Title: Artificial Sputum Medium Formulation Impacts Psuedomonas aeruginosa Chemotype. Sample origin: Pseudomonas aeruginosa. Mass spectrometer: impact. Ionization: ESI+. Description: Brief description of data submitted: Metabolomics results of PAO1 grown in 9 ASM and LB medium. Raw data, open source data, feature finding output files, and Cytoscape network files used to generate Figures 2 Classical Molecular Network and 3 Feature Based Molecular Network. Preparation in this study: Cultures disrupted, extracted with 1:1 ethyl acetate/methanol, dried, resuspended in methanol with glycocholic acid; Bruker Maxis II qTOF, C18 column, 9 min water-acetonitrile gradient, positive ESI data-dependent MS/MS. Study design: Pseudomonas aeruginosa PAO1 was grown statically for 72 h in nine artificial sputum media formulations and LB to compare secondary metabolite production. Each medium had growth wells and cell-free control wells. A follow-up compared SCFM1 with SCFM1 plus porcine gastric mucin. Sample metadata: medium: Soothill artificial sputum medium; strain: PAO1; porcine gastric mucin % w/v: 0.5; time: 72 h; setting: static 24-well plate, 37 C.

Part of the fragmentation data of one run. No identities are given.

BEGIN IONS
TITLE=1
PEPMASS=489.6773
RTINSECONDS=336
268.0959 26
269.0994 4
280.0641 6
298.0741 4
305.0804 15
314.0855 12
319.0957 32
320.0996 4
324.6642 3
328.1022 23
329.1032 2
333.1111 100
334.1140 10
335.1895 2
342.1165 56
343.1214 4
370.0961 4
489.6776 10
END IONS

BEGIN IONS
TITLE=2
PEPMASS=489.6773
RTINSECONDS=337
268.0957 22
269.0983 3
280.0636 5
298.0750 3
305.0806 11
314.0869 8
319.0950 34
320.0995 3
328.1010 23
333.1112 100
334.1142 11
335.1883 3
342.1165 50
343.1200 5
370.0965 4
388.1072 2
489.6762 9
END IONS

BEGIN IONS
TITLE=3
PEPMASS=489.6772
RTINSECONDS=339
268.0955 27
269.0994 6
280.0639 4
298.0753 3
305.0801 14
314.0854 12
319.0958 37
320.1001 3
328.1011 23
333.1113 100
334.1144 9
335.1101 2
342.1169 49
343.1197 6
370.0953 5
388.1058 2
489.6774 8
END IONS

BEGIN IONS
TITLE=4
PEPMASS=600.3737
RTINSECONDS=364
89.0594 3
125.0947 7
133.0854 8
150.0901 3
177.1134 3
184.1337 7
185.1358 3
186.1509 3
194.1541 5
204.1398 3
210.1513 6
222.1488 24
223.1515 4
240.1578 61
241.1624 9
258.1688 24
260.1588 4
270.1867 9
357.1534 3
410.2502 3
412.2701 7
428.2616 53
429.2653 13
430.2731 6
464.3404 4
466.3567 5
525.9062 4
600.3734 100
END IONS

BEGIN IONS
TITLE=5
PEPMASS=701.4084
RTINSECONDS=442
85.0315 1
129.0536 1
169.0468 1
184.0718 7
211.1299 4
239.1610 2
315.1041 18
316.1077 3
333.1164 2
357.1877 3
385.2231 1
409.2914 25
410.2961 5
411.2984 1
503.2476 9
504.2487 2
505.2530 1
531.2736 1
532.2845 1
555.3512 10
556.3550 3
557.3568 1
701.4081 100
END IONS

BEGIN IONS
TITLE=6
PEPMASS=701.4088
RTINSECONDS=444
124.9980 1
136.0618 1
147.0677 1
169.0456 1
184.0718 14
211.1289 4
239.0902 1
239.1607 1
315.1048 17
316.1093 2
317.1115 1
333.1131 2
334.1160 1
357.1862 1
358.1917 1
375.2500 1
405.1649 1
407.2389 1
409.2930 23
410.2963 5
411.2954 1
503.2468 8
504.2509 2
531.2769 2
555.3492 10
556.3523 3
557.3522 1
701.4079 100
END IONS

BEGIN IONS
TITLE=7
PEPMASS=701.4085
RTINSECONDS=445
85.0282 1
129.0528 1
133.0850 1
169.0448 3
184.0728 12
187.0545 1
211.1288 3
239.1602 2
315.1042 26
316.1088 2
333.1150 4
357.1902 1
385.2225 1
409.2920 26
410.2961 6
411.2993 1
503.2462 7
504.2509 2
505.2470 1
531.2779 4
532.2821 1
555.3494 10
556.3556 4
557.3569 1
701.4085 100
END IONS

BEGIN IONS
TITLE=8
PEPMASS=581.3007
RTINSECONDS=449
184.0739 3
189.1143 4
260.1658 5
268.0964 9
268.1688 20
269.1709 5
270.1830 3
272.2003 4
277.2188 2
298.2180 9
299.2148 3
346.1361 2
371.1753 100
372.1786 27
373.1838 3
525.9061 3
535.2621 5
581.3018 14
END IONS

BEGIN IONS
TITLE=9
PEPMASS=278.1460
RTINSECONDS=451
120.0448 3
145.0502 3
149.0225 7
158.0587 3
159.0670 100
160.0709 4
161.0793 3
172.0763 3
173.0820 8
178.0739 5
179.0812 4
184.0744 2
185.0841 5
188.0712 2
189.1129 3
207.1149 19
214.1204 7
219.1111 5
220.1028 2
224.1233 2
227.1133 4
241.1092 9
242.1324 9
264.1301 5
265.1330 2
278.1429 5
END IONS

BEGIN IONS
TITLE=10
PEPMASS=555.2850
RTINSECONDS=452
86.0605 1
89.0585 1
189.1140 1
190.1217 1
222.1469 1
240.1580 4
241.1640 1
242.1176 1
244.1715 1
258.1473 1
258.1709 1
260.1639 4
268.0961 1
291.1542 1
294.1480 2
296.2024 1
328.1606 1
345.1591 14
346.1612 3
384.2758 2
385.2775 1
407.2759 1
441.2542 2
442.2553 1
483.2667 2
484.2711 1
553.3429 1
555.2850 100
END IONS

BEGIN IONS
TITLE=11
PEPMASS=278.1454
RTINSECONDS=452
109.0680 3
117.0615 3
130.0720 4
137.0550 7
144.0476 3
145.0694 5
149.0228 17
154.0609 3
158.8339 5
159.0675 100
160.0715 4
163.1010 3
172.0747 5
173.0827 21
178.0744 13
179.0798 6
189.1122 5
204.0923 3
207.1149 20
214.1230 7
219.1138 6
221.1310 3
228.1382 4
240.9681 4
241.1139 7
242.1382 8
250.1156 4
278.1433 8
END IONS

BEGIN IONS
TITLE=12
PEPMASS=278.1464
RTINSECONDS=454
124.0865 3
146.1029 2
149.0241 6
158.0620 3
159.0675 100
163.0995 3
172.0767 3
173.0832 13
178.0756 3
179.0855 3
184.0753 3
186.0900 3
192.0878 3
193.0291 3
196.0759 3
199.0767 3
205.1022 3
207.1137 21
212.1076 3
214.1249 8
219.1181 3
221.1349 3
227.1125 6
228.1152 4
241.1113 3
242.1337 9
264.1311 3
278.1451 9
END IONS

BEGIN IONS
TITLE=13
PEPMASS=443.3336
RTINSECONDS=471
86.0991 5
96.0903 3
120.0684 3
135.0271 3
144.0832 3
146.1048 4
168.0780 4
181.0240 3
182.0695 3
182.1251 3
205.0811 4
209.0836 3
218.1182 3
233.1139 4
255.2213 4
258.1090 4
268.1897 3
270.1975 4
285.0880 3
286.1987 3
289.7224 3
343.1190 3
368.3344 3
369.3318 6
378.3089 3
424.3222 9
425.3218 7
443.3327 100
END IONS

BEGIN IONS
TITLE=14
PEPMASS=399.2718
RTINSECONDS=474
83.0272 2
97.1011 2
121.1040 2
122.0830 2
136.9301 3
148.0645 2
163.1354 3
172.0752 3
173.0793 2
192.9494 2
202.0887 2
208.1084 2
211.2063 2
227.0888 2
228.1053 2
228.1971 3
232.1333 3
240.1125 2
242.1516 2
254.1124 3
273.1646 2
278.1784 2
311.2893 2
353.2673 2
383.3390 2
391.7039 2
397.3083 2
399.2717 100
END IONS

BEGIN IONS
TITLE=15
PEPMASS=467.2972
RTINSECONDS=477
85.0287 5
104.9914 3
133.0953 4
136.0594 6
137.1317 4
140.0638 4
142.0344 4
153.1295 3
157.0699 4
171.1397 4
183.1366 4
184.0721 5
187.1468 4
190.1251 3
220.0969 7
242.9506 4
259.7179 4
260.1649 5
279.1576 8
297.1651 6
298.1664 7
307.1884 22
312.3625 3
325.1976 71
326.2028 11
368.3510 3
465.3207 6
467.2978 100
END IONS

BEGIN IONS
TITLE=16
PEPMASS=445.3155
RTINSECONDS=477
67.0546 5
83.0860 4
95.0868 4
97.1016 12
98.1056 4
121.0674 4
125.0956 100
126.0991 13
132.1043 5
133.1030 6
143.1084 23
144.1056 5
153.1288 9
154.1359 5
157.1073 4
171.1024 7
184.1705 4
196.0381 5
258.1670 9
260.1617 5
268.1349 4
271.2471 5
276.1492 4
313.1695 16
320.7325 4
443.2615 5
443.3360 35
445.3146 5
END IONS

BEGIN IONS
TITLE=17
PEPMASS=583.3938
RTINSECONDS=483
71.0866 3
86.0962 5
124.0704 4
140.0679 3
144.0982 4
153.1253 7
190.1237 3
258.1684 4
260.1639 25
261.1707 7
264.2677 4
272.2009 12
276.1601 5
277.1719 4
286.1775 5
291.2178 3
298.2178 7
344.1482 3
345.1554 6
410.3275 3
448.3785 3
525.8896 5
526.8990 3
535.2598 5
541.8992 4
574.8522 3
581.3006 26
583.3937 100
END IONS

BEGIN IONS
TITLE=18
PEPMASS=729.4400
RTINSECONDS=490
85.1029 2
109.0990 2
121.1012 2
184.0722 100
315.1037 8
335.2519 3
369.3459 2
415.2122 8
416.2130 3
417.2085 2
420.2142 3
421.2146 2
437.3235 9
438.3265 3
531.2767 3
589.5189 4
591.5319 8
592.5363 4
729.4396 43
END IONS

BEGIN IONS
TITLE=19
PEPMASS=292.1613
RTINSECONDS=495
105.0708 2
159.0675 100
160.0734 4
162.0909 2
163.0982 5
165.0674 3
172.0732 3
173.0824 17
178.0778 3
179.0828 2
184.0776 2
185.0807 2
189.1134 5
196.0727 2
198.0938 2
221.1309 7
228.1385 6
242.1508 5
255.1261 3
256.1504 13
278.1463 4
292.1606 19
END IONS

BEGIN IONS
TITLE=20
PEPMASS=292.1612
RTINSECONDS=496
145.0515 2
145.0687 4
159.0679 100
160.0745 5
162.0888 2
163.0988 6
165.0677 3
166.0764 3
172.0736 2
173.0820 14
174.0884 2
179.0809 3
185.0659 2
188.1068 3
189.1129 6
207.1122 2
221.1299 8
228.1392 5
233.1305 5
241.1241 3
242.1332 3
242.1517 2
250.1248 2
255.1248 4
256.1507 8
269.1425 3
278.1454 6
292.1622 16
END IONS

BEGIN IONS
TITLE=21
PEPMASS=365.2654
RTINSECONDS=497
86.0961 5
123.0416 6
125.0000 5
127.0217 5
135.1169 5
158.0759 6
174.0766 6
181.0496 6
184.0743 5
185.0559 6
193.0867 5
203.0519 4
205.0831 5
218.1187 5
233.0898 4
250.0889 5
261.1538 5
266.1716 5
268.0936 5
270.0720 5
279.1605 6
283.1573 5
304.1926 5
345.1398 6
365.2652 100
END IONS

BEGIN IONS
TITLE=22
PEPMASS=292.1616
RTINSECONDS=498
109.1024 2
137.0566 6
158.0630 2
159.0674 100
160.0724 8
162.0899 3
163.0983 7
172.0756 3
173.0833 11
178.0755 5
179.0814 4
184.0752 5
185.0815 2
186.0914 3
188.1062 3
189.1124 4
207.1160 2
207.1329 3
221.1298 9
227.1313 3
228.1373 4
233.1298 4
241.1244 6
242.1368 3
242.1532 6
256.1511 6
278.1477 11
292.1610 18
END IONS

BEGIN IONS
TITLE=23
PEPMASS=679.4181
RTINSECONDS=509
98.0605 1
104.0718 1
142.0484 1
171.1395 1
184.0720 10
258.1710 1
264.2677 1
286.1817 1
321.2358 1
325.2130 1
369.2989 1
401.2287 1
677.4065 1
677.4577 1
677.5345 1
679.4180 100
END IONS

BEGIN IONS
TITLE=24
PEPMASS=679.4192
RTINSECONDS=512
81.0750 1
86.0947 1
122.0811 1
132.0653 1
160.0772 2
184.0730 34
185.0735 5
214.1266 1
219.0990 1
260.1669 2
264.2715 2
265.1451 1
282.1517 1
297.2851 1
308.1870 1
396.1342 1
427.2780 1
461.3063 1
495.2563 1
536.7955 1
550.3279 1
630.6203 1
641.4352 2
663.4211 1
677.3389 2
677.4116 2
677.4641 4
679.4192 100
END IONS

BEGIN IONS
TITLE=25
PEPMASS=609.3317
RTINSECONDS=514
171.1393 1
184.0723 1
189.1135 1
190.1203 1
197.0467 1
237.0833 1
260.1686 2
261.1685 1
264.2674 2
268.0959 1
278.1382 1
284.0892 1
310.1786 1
328.1607 1
345.1590 8
346.1611 1
348.1968 2
349.2721 1
350.2443 1
495.2977 1
525.8931 2
537.3069 1
543.8987 1
572.4637 1
581.3074 1
607.3442 1
607.4026 1
609.3309 100
END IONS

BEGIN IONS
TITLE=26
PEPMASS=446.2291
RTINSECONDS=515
109.0678 1
151.1078 1
153.1261 1
183.1762 1
192.1759 1
199.0741 1
205.0865 1
216.1425 1
216.9232 1
220.0833 1
251.0186 1
305.1683 1
305.6698 1
307.0516 1
307.0810 4
308.1026 2
309.1054 1
320.0888 1
325.2103 1
334.1053 5
335.1123 18
336.1133 3
337.1211 1
404.2889 1
418.2034 1
419.2114 1
420.2095 1
446.2290 100
END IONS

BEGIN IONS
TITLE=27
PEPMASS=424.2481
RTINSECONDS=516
83.0847 3
123.0816 6
127.0731 4
135.1150 4
149.0237 7
151.0401 4
171.0016 5
171.1046 7
182.0812 7
184.0742 4
189.0153 4
197.0833 10
211.0988 62
212.1026 7
267.0894 11
268.0982 5
268.1700 12
269.1718 5
308.1992 5
312.1214 4
315.1190 5
364.2143 4
377.2962 5
378.2050 100
379.2090 38
380.2104 17
381.0921 4
385.1758 4
END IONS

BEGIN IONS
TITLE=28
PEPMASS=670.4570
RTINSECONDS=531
67.0546 2
90.0375 2
108.0426 2
117.0905 2
122.0828 2
132.1051 2
165.1299 2
184.0734 6
199.1830 1
200.0961 2
206.1323 2
252.1368 2
261.1683 1
264.2635 3
284.1660 2
288.1956 3
298.0712 2
311.2963 2
332.2075 2
364.3356 2
370.2540 1
389.2657 2
416.2297 1
447.2833 2
575.4955 1
668.4421 2
668.9265 2
670.4547 100
END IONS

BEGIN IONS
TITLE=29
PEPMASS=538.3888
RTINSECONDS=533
123.1167 6
211.0936 22
225.1086 10
242.1543 12
244.1738 7
256.2622 14
258.1456 15
260.1634 100
261.1689 21
264.2674 23
266.2848 13
272.1602 6
282.2775 21
283.2804 6
284.2922 19
302.3049 5
342.2424 20
395.2081 11
396.2506 7
397.3670 20
414.2648 35
415.2670 8
497.2849 7
498.2804 5
522.5261 25
536.3456 5
536.3715 6
538.3901 35
END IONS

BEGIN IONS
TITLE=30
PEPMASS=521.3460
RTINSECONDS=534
104.0704 3
123.0417 3
165.0893 3
183.0967 3
211.0913 2
237.1473 6
238.1464 2
239.1265 13
244.1705 2
260.1645 8
261.1664 3
264.1212 2
307.1876 15
308.1937 3
326.2510 2
351.2140 2
361.2354 5
362.2420 2
379.2466 45
380.2487 12
381.2552 3
453.3554 4
483.3677 3
501.3792 13
502.3791 2
519.2654 10
519.3833 4
521.3455 100
END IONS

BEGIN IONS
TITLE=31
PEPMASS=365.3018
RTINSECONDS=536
97.0654 8
129.1025 5
156.0910 6
165.0878 5
181.0837 6
186.0361 6
193.0849 8
199.1540 11
209.0815 11
264.2769 6
349.1766 7
363.2977 13
365.3032 100
END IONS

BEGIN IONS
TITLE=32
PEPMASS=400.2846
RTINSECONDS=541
123.0398 3
159.0667 4
260.1637 100
261.1680 18
288.1952 17
289.2028 2
END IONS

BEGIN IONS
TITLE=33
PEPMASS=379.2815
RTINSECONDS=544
82.0634 5
83.0733 5
101.0608 4
115.0890 5
122.1054 6
129.0703 5
135.0837 5
143.0168 5
160.0773 5
167.0127 7
172.0739 4
191.0685 6
251.1309 4
255.9842 5
268.1691 21
269.1591 5
270.1852 10
277.2752 4
290.2426 4
306.3103 5
314.1382 5
325.2365 4
379.2825 100
END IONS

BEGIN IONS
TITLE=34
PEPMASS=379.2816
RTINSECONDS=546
81.0701 8
89.0099 7
93.0684 7
98.0606 5
106.0043 8
137.0250 5
138.1405 5
140.0789 5
143.0175 9
163.0696 6
172.0749 8
179.1060 6
193.0826 5
198.0848 5
236.2400 5
243.1567 5
245.1667 5
251.0461 5
252.1897 6
268.1684 8
269.3040 5
282.1757 5
355.1350 6
362.1955 5
379.2801 100
END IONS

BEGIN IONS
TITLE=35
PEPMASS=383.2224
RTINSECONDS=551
69.0729 84
119.0854 57
125.0987 92
131.0850 57
135.1147 100
151.1002 95
158.1034 69
161.0782 100
172.0784 64
173.0854 51
179.0667 81
184.1215 59
187.1092 57
197.0801 53
225.0726 53
234.0815 57
260.1702 58
267.1125 55
301.2370 73
302.2165 55
338.3851 74
381.1945 100
383.2202 73
END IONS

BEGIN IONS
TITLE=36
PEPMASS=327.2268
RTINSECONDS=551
86.0964 7
94.0736 8
98.9826 7
123.0417 13
150.1014 14
167.1065 8
173.0461 8
181.0839 13
186.2224 27
187.2264 13
198.0937 7
213.1076 8
229.1052 13
265.1992 7
284.2938 100
285.2960 82
286.2979 12
END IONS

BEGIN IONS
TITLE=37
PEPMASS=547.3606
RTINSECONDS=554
104.9999 11
122.0837 5
136.0627 7
151.1504 3
165.1037 3
181.0847 5
183.1004 7
211.0864 4
233.1088 8
258.1471 4
260.1632 3
263.1581 6
264.2727 3
269.1750 4
290.1266 4
307.1865 11
325.2010 5
327.2257 3
377.1925 7
387.2521 8
388.2558 4
405.2625 33
406.2616 12
407.2724 4
433.2522 4
530.3893 3
532.4167 3
547.3613 100
END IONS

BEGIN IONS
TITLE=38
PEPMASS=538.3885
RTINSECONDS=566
109.0994 2
159.0697 2
256.2626 5
258.1490 5
260.1639 100
261.1680 19
264.2672 15
265.2738 4
266.2844 4
279.2336 2
282.2804 8
283.2774 3
284.1606 2
284.2943 8
497.2798 12
498.2838 3
520.3862 2
522.5264 15
523.5304 4
536.4225 2
538.3940 4
END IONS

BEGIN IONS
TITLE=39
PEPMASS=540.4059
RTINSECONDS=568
135.1147 2
242.1543 2
256.2634 7
258.1478 4
260.1636 100
261.1673 25
264.2672 10
266.2833 7
282.2782 3
284.1635 2
284.2926 13
285.2985 2
286.1800 2
302.3084 3
482.3861 4
497.2832 6
504.5123 2
522.5249 13
523.5292 4
538.3924 3
540.4025 4
END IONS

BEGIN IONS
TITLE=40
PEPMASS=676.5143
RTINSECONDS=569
106.0392 2
122.0785 2
132.0654 3
148.0944 3
155.1057 4
156.0750 3
166.1220 2
183.1743 2
184.1350 8
209.1455 2
240.1604 5
241.1648 3
245.1715 2
258.1687 100
259.1741 11
274.1608 4
276.1815 4
286.1653 34
287.1673 9
304.1733 4
363.1776 2
389.2290 2
396.2523 2
484.3952 2
617.4069 5
658.5065 5
674.5118 9
676.5140 53
END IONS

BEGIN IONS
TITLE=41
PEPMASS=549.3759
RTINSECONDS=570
116.0731 3
139.0739 5
167.0689 8
183.0637 3
185.0816 7
201.0734 3
237.1452 7
260.1641 12
264.2681 15
265.2722 4
282.1898 3
282.2761 7
294.1864 3
335.2180 11
336.2237 5
353.2273 6
363.2477 3
378.3018 5
379.2162 3
379.2454 19
380.2485 4
389.2708 3
407.2752 27
408.2819 5
439.2321 4
491.3336 7
547.3783 10
549.3767 100
END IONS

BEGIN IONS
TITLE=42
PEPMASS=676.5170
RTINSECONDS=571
112.0574 5
132.0633 6
172.1343 8
184.1326 4
211.0973 6
240.1626 4
252.2728 5
258.1696 100
259.1700 12
260.1660 8
264.2726 5
276.1794 9
286.1628 29
287.1699 6
293.1396 5
365.1946 5
394.2401 6
465.2525 4
505.3525 4
519.3250 4
565.3010 4
577.5173 5
608.4172 4
617.4011 7
659.4332 4
674.4087 4
674.5130 19
676.5126 50
END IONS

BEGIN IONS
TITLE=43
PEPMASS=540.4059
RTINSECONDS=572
109.1003 5
153.1272 4
223.0923 3
252.2699 4
256.2637 8
258.1505 5
260.1641 100
261.1687 19
264.2680 24
265.2747 11
266.2847 12
267.2853 5
276.1571 12
282.2824 6
284.2971 13
285.3003 7
286.1806 4
292.3041 3
302.3077 4
338.1954 3
441.2139 4
497.2804 10
498.2849 6
504.5153 3
522.5267 25
523.5278 4
538.3804 7
540.4103 8
END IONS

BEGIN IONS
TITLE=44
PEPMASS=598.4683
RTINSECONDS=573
86.0594 6
124.1108 2
154.1234 5
155.1063 6
166.1218 8
168.1376 6
172.1314 5
184.1326 16
186.1498 7
210.1487 5
222.1506 3
240.1589 16
242.1744 3
258.1693 86
259.1728 11
340.3232 6
352.3205 16
353.3227 3
378.3403 2
390.3365 3
408.3477 9
410.3590 3
426.3578 45
427.3605 12
428.3651 2
517.3714 2
596.4307 3
598.4669 100
END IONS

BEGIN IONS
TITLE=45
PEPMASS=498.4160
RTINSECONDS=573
95.0897 8
154.1236 8
155.1069 6
166.1225 8
168.1395 6
172.1317 9
181.0826 6
184.1324 14
185.1368 13
186.1504 14
210.1474 8
222.1506 5
240.1604 20
240.2656 7
241.2736 6
242.1554 18
252.2692 11
254.2828 10
258.1689 85
259.1732 13
310.3053 6
326.3048 96
327.3078 27
441.2160 7
478.4053 60
479.4089 36
480.4150 8
498.4147 100
END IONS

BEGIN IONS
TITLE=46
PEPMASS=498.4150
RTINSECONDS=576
86.0642 5
125.0970 8
149.1021 6
155.1033 6
166.1221 13
168.1372 15
184.1327 25
186.1479 19
195.0995 7
210.1504 9
240.1597 11
240.2694 7
241.1616 6
242.1543 8
244.1670 8
252.2658 13
254.2820 8
258.1698 100
259.1720 19
260.1667 9
296.2966 9
326.3043 70
326.3387 7
327.3107 15
478.4047 47
479.4068 27
480.4128 7
498.4149 70
END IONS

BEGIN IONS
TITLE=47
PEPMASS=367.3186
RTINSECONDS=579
95.0826 4
96.0892 5
105.0690 11
109.0663 4
109.1000 7
123.0854 6
127.1105 3
128.0653 3
133.0989 4
142.0778 4
149.1444 5
154.1597 4
159.1161 8
188.0690 4
193.0842 10
193.1988 4
199.1591 3
212.1985 4
221.2318 3
228.1913 4
255.0584 3
255.2143 3
307.1825 4
367.3190 100
END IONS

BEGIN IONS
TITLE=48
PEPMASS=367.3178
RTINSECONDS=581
79.0522 14
81.0708 13
82.0718 10
107.0869 23
108.0886 13
109.1024 13
115.0774 10
117.0717 11
125.1095 10
133.1018 19
135.1132 11
145.1012 29
157.1035 11
159.1213 17
161.1325 18
163.1092 10
181.0866 20
193.1985 12
201.1658 15
225.1690 10
235.1301 26
249.1117 11
257.9878 10
258.1449 16
269.0947 10
271.2454 12
325.3219 13
367.3188 100
END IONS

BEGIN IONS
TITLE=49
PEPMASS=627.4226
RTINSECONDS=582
121.0935 10
153.1332 11
158.1175 8
249.1118 10
255.1270 12
260.1624 8
268.1698 10
278.2120 8
293.1651 9
317.2061 13
319.2242 13
329.1762 18
335.2182 10
336.1124 10
338.1647 9
341.1561 9
396.2748 10
403.1949 9
411.2419 8
439.3162 13
525.8935 43
526.8958 42
527.8944 14
543.9031 25
544.9058 13
568.4138 9
625.3329 8
627.4249 100
END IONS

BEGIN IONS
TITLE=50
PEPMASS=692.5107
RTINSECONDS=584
95.0833 3
138.0941 2
154.1217 4
172.1371 3
184.1333 4
194.1561 2
204.1363 4
210.1472 6
222.1485 22
223.1287 3
240.1592 69
241.1618 11
242.1782 2
258.1692 13
259.1762 4
337.8176 2
412.2716 7
437.2126 6
504.4026 2
505.3495 7
506.3592 4
520.4006 52
521.4043 24
522.4094 3
551.5058 8
690.4890 6
690.5292 2
692.5095 100
END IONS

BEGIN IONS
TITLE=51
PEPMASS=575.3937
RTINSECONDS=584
122.0829 3
135.1157 2
165.0872 1
183.0988 2
193.1189 1
242.1494 2
245.1521 1
260.1647 7
261.1653 2
262.1695 1
263.1624 5
279.1618 1
284.1667 3
308.0889 3
335.2187 13
336.2215 4
361.2346 2
379.2483 2
387.2511 6
405.2610 21
406.2658 11
424.2439 2
433.2931 14
434.2953 4
455.3351 2
573.4111 2
573.4935 2
575.3929 100
END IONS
